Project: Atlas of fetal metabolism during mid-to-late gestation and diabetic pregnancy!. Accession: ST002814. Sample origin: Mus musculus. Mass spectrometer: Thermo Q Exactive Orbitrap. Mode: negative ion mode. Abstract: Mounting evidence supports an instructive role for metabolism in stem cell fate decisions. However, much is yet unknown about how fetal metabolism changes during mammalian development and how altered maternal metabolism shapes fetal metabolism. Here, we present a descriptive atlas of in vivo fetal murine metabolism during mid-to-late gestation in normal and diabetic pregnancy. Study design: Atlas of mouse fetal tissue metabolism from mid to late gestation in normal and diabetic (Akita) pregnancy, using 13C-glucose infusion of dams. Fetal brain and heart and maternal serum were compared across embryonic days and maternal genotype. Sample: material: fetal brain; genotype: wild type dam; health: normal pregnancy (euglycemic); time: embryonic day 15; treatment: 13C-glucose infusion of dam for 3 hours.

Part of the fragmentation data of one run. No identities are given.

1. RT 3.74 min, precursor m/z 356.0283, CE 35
strong (>30%): 166.0166
weak (<5%): 79.9557 106.9793 165.9611

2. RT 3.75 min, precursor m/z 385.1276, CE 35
strong (>30%): 166.0166
weak (<5%): 79.9557 106.9791 165.9558 166.0693

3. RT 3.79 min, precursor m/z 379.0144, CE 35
strong (>30%): 59.0124 89.0230 117.0179
medium (5-30%): 71.0124 160.0602 166.0166 166.0528 168.0235
weak (<5%): 72.9916 88.0391 116.0342 135.0280 146.0437 161.0078 167.0194 168.0112 168.0490 218.1018

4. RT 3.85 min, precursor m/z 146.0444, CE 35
strong (>30%): 59.0124 70.0284 85.0282 87.0073 132.8544 141.0565

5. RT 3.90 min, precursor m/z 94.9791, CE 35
strong (>30%): 76.9685 94.9791
weak (<5%): 77.9682

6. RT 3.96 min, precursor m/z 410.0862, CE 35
strong (>30%): 166.0166
weak (<5%): 79.9557 106.9793 146.0444 165.9553 165.9875 166.0393 166.0697

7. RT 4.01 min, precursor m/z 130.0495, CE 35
strong (>30%): 88.0389
medium (5-30%): 58.0284 130.0495
weak (<5%): 85.0643 88.0162 88.0596 89.0424

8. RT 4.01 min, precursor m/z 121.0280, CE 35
strong (>30%): 121.0280
medium (5-30%): 93.0333
weak (<5%): 55.9951 78.0514 94.9915 107.1415

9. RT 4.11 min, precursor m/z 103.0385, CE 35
strong (>30%): 59.0124 73.0280 103.0386
medium (5-30%): 57.0332 60.0077

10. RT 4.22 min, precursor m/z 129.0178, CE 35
strong (>30%): 58.9924 67.0174 68.9943 88.0389
medium (5-30%): 57.0332 58.0284 85.0280 89.0230
weak (<5%): 55.0173 69.9687 111.0434 129.0173

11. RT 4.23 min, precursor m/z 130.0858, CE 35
strong (>30%): 130.0858
medium (5-30%): 58.0284 88.0389
weak (<5%): 87.0439 88.0630 89.0417

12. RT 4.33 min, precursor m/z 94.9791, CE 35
strong (>30%): 76.9685 94.9791

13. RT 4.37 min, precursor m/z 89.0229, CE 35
strong (>30%): 89.0230
weak (<5%): 71.0125 87.0073

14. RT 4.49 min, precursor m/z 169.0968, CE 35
strong (>30%): 169.0968
medium (5-30%): 94.9792 125.0955 130.0859
weak (<5%): 71.0122 78.9521 81.9515 99.0437 140.0906 142.1216 151.0058

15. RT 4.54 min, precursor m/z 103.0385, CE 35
strong (>30%): 59.0237 73.0280
medium (5-30%): 59.0125 60.0077 103.0385
weak (<5%): 57.0332

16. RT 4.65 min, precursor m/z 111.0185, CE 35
strong (>30%): 111.0186
medium (5-30%): 83.0123
weak (<5%): 59.0585 71.0123

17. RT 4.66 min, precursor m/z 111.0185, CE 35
strong (>30%): 68.9943
medium (5-30%): 52.9785 65.0401 69.0330 79.8852 90.9601 97.9363

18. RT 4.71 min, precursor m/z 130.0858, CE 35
strong (>30%): 130.0859
weak (<5%): 130.0401 130.0509 130.0658 130.1264

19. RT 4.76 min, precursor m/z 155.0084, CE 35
strong (>30%): 111.0186
medium (5-30%): 112.0219
weak (<5%): 110.9880 111.0455

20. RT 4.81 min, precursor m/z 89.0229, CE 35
strong (>30%): 89.0230
weak (<5%): 55.0181 71.0124 87.0074

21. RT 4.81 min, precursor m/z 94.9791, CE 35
strong (>30%): 76.9686 94.9791
weak (<5%): 76.9485

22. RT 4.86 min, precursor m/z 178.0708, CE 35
strong (>30%): 60.9917
medium (5-30%): 116.0703
weak (<5%): 59.9839 61.9869

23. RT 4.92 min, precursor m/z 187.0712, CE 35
strong (>30%): 58.0284 125.0705 127.0498 145.0604
medium (5-30%): 101.0704 115.0194 128.0338 143.0698 143.0811 148.0423 169.0604 187.0711
weak (<5%): 71.0125 83.0599 109.0396 125.0336 125.0953 126.0741

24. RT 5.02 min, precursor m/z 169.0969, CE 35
strong (>30%): 169.0969
medium (5-30%): 71.0122 125.0961
weak (<5%): 66.0332 77.9808 94.9795 99.0438 130.0860 142.1228

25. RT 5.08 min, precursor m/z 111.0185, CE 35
strong (>30%): 83.0123 111.0186
medium (5-30%): 55.0175
weak (<5%): 71.0124 72.9729

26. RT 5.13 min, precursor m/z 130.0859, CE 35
strong (>30%): 130.0859
weak (<5%): 68.0208 86.0595 88.0389

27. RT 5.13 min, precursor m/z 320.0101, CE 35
strong (>30%): 74.0233 116.0340 146.0445 203.0817
medium (5-30%): 72.0078 84.0439 104.0340 116.0490 128.0342 159.0917
weak (<5%): 70.0285 98.0232 112.9878 126.0188 142.0652 142.9971 146.0030 186.0548

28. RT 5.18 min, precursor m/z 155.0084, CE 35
strong (>30%): 111.0186
medium (5-30%): 109.0394 112.0219
weak (<5%): 72.9917 93.0446 110.9843 111.0498 137.0339 155.0099

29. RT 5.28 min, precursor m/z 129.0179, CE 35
strong (>30%): 57.0332 58.9924 67.0175 68.9943
medium (5-30%): 85.0280 129.0176
weak (<5%): 55.0176 58.0231 71.0123 83.0122 101.0227 103.0464

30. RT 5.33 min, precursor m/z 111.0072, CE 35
strong (>30%): 68.9944
medium (5-30%): 69.3928 72.9918 75.5563 80.3753 83.6976

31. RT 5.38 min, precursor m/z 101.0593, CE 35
strong (>30%): 59.0237
medium (5-30%): 57.0331 60.0077 73.0279
weak (<5%): 59.0488

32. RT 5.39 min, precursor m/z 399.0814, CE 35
strong (>30%): 199.0365
medium (5-30%): 62.9627
weak (<5%): 80.9731 198.9635 198.9982 199.0664

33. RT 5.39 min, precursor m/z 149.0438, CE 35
strong (>30%): 79.9560 80.9638 106.9793 108.0187
medium (5-30%): 62.0527 63.9126 123.8352 136.0155 138.9545

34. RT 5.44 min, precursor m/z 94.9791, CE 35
strong (>30%): 76.9685 94.9791
weak (<5%): 77.9680

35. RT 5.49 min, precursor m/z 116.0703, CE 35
strong (>30%): 116.0702
weak (<5%): 59.0124 60.9917 71.0123 72.9683 72.9917 73.0279

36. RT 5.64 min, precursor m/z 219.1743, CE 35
strong (>30%): 219.1745
weak (<5%): 144.0439

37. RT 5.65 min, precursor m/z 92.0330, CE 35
strong (>30%): 92.0330
weak (<5%): 54.0573 72.9290 73.0103 74.0224 74.9981 75.8797 90.0173

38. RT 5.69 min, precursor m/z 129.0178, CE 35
strong (>30%): 57.0332 67.0175
medium (5-30%): 58.9925 68.9943 71.0124 85.0281 129.0177
weak (<5%): 55.0175 79.8866 83.0126

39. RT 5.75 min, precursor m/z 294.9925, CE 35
strong (>30%): 111.0073 120.9755 138.9860 155.0143 188.9850 232.9920
medium (5-30%): 83.0123 129.0181 144.9951 189.0013
weak (<5%): 78.0177 166.0535 170.9920

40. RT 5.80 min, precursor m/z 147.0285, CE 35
strong (>30%): 59.0124 131.0335 133.0141
medium (5-30%): 71.0123 72.9914 75.0072 85.0283 126.0294

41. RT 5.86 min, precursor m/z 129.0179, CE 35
strong (>30%): 88.0389
medium (5-30%): 70.0284 102.0181
weak (<5%): 57.0333 59.0123 65.9441 67.0175 87.0437 88.0158 109.9060

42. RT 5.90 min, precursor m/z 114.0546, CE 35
strong (>30%): 114.0547
weak (<5%): 66.0335 86.0233

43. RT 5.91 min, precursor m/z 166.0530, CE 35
strong (>30%): 79.9559 166.0531
medium (5-30%): 68.9944
weak (<5%): 80.9637 122.0314 122.9663

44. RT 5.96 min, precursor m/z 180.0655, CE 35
strong (>30%): 72.0076 119.0488 163.0387 180.0653
medium (5-30%): 93.0331
weak (<5%): 74.0233 106.0410 107.0485 108.0202 119.0160 119.0856 120.0519 134.0595 136.0748 162.0546 162.9862 163.0961 164.0421

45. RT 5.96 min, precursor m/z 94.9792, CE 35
strong (>30%): 76.9685 94.9791
weak (<5%): 76.9890 77.9682

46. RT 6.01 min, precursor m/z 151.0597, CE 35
strong (>30%): 72.0158 78.9578 79.9559 80.9636 102.0264 106.9793 108.0441
medium (5-30%): 71.0124 72.0097 74.0236 78.9615 90.0262 101.0230

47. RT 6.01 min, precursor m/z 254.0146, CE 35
strong (>30%): 61.9869
weak (<5%): 79.9560 80.9639 136.0064 166.0536 178.0173 192.0332 218.0170

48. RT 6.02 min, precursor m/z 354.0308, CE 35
strong (>30%): 180.0653
medium (5-30%): 112.9866 119.0487 142.9970 154.9461 163.0387 172.9568
weak (<5%): 71.0122 72.0076 93.0332 99.0070 179.9969 180.1262 202.0475

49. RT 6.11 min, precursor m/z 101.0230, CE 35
strong (>30%): 56.9944 60.9917
medium (5-30%): 57.0331 99.0413
weak (<5%): 71.0124 73.0280 74.8957 83.0124 101.0231

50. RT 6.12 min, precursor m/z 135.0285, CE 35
strong (>30%): 75.0073 135.0284
medium (5-30%): 72.9916 117.0180
weak (<5%): 59.0124 71.0123 76.0105 89.0229

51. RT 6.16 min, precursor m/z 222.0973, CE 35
strong (>30%): 60.9917 73.0280 101.0229
medium (5-30%): 57.0331 59.0124 59.9839 71.0124 84.0441 87.0073 130.0495
weak (<5%): 83.0123

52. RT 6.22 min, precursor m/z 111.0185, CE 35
strong (>30%): 83.0123 111.0186
medium (5-30%): 55.0176
weak (<5%): 71.0122

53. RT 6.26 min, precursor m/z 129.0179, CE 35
strong (>30%): 57.0331 58.9924 67.0175 68.9943
medium (5-30%): 71.0124 83.0124 85.0280 129.0179
weak (<5%): 73.0282 111.0077 120.8923

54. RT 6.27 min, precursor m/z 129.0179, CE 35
strong (>30%): 88.0389 114.0183
medium (5-30%): 70.0285 72.9916 87.0436
weak (<5%): 86.0235 89.0424

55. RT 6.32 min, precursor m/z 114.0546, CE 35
strong (>30%): 114.0546
weak (<5%): 66.0334 71.0124 86.0233

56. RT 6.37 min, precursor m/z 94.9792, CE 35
strong (>30%): 76.9685 94.9791

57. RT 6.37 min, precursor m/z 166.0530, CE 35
strong (>30%): 79.9559 166.0531
medium (5-30%): 68.9944 124.0138
weak (<5%): 69.0079 79.9355 80.9637 96.0188 97.0026 122.0312 122.9664 142.0244

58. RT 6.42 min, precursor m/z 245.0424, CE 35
strong (>30%): 78.9575 152.9945 171.0051 245.0424
weak (<5%): 60.9917 96.9679 128.0338 129.1019 153.0147 153.0473

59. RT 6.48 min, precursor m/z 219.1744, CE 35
strong (>30%): 219.1745
weak (<5%): 60.9919

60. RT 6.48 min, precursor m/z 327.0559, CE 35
strong (>30%): 135.0284
medium (5-30%): 75.0073 166.0529
weak (<5%): 72.9915 89.0228 117.0176 135.0698

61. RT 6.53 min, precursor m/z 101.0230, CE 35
strong (>30%): 56.9944 60.9917
weak (<5%): 57.0331 71.0124 99.0415 101.0234

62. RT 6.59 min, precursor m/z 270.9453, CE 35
strong (>30%): 78.9174
weak (<5%): 89.0231

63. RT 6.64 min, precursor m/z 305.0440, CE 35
strong (>30%): 94.9236 143.0449
medium (5-30%): 63.0268 74.0231 85.9848 128.0338 160.0064 166.0528 195.0973 222.1053 234.0765

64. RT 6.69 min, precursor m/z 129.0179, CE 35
strong (>30%): 57.0332 58.9925 67.0175 68.9943 85.0280
medium (5-30%): 71.0125 74.0233 83.0124 129.0181
weak (<5%): 51.9217 55.0175 99.8685 111.0078

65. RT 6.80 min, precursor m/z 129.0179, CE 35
strong (>30%): 74.0235 85.0283 87.0437 87.0549 88.0390 112.0389
medium (5-30%): 53.9413 72.0643

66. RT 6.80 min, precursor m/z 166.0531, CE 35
strong (>30%): 79.9558 166.0530
medium (5-30%): 68.9943 124.0137
weak (<5%): 75.0072 76.0106 80.9637 96.0188 122.0312 142.0239

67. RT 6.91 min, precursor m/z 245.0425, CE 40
strong (>30%): 71.0125 78.9575 89.0229 101.0229 112.9866 119.0335 144.0461 152.9945 171.0051 245.0424
medium (5-30%): 59.0124 60.9916 72.9915 98.0039 100.0196 111.0076 113.0228 201.0676

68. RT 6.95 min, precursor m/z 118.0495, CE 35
strong (>30%): 72.0076 74.0233 118.0495
weak (<5%): 73.0108 75.0267

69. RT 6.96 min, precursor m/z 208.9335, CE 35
strong (>30%): 72.9916 87.0073 142.9971
medium (5-30%): 57.0332 59.0124 71.0124 75.0073 85.0278 89.0230 91.0022 99.0073 101.0229 111.0074 112.9865 129.0177 147.0286 173.0079
weak (<5%): 83.0123

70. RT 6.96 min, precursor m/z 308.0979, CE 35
strong (>30%): 87.0073
medium (5-30%): 98.0597 170.0444
weak (<5%): 59.0123 74.0233 86.9845 96.0438 96.9681 100.0388 101.0231 118.0496 126.0547 189.0560 207.0668

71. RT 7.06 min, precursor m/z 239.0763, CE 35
strong (>30%): 73.8902 88.0383 97.0033 124.0064 137.1255 225.0235

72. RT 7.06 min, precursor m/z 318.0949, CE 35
strong (>30%): 78.9575 124.9994 171.0050
medium (5-30%): 60.9917 96.9681 152.9945 181.0257 182.0574 197.0208 226.0477
weak (<5%): 122.9839 150.9788 151.0151 167.0103 170.9467 170.9811 171.0362 256.0946

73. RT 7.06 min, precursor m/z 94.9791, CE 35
strong (>30%): 76.9685 94.9791
weak (<5%): 77.9681

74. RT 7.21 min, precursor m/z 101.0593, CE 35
strong (>30%): 57.0332 59.0124 60.0077
medium (5-30%): 59.0236 59.0489 73.0281 76.9409 82.9156 91.9392
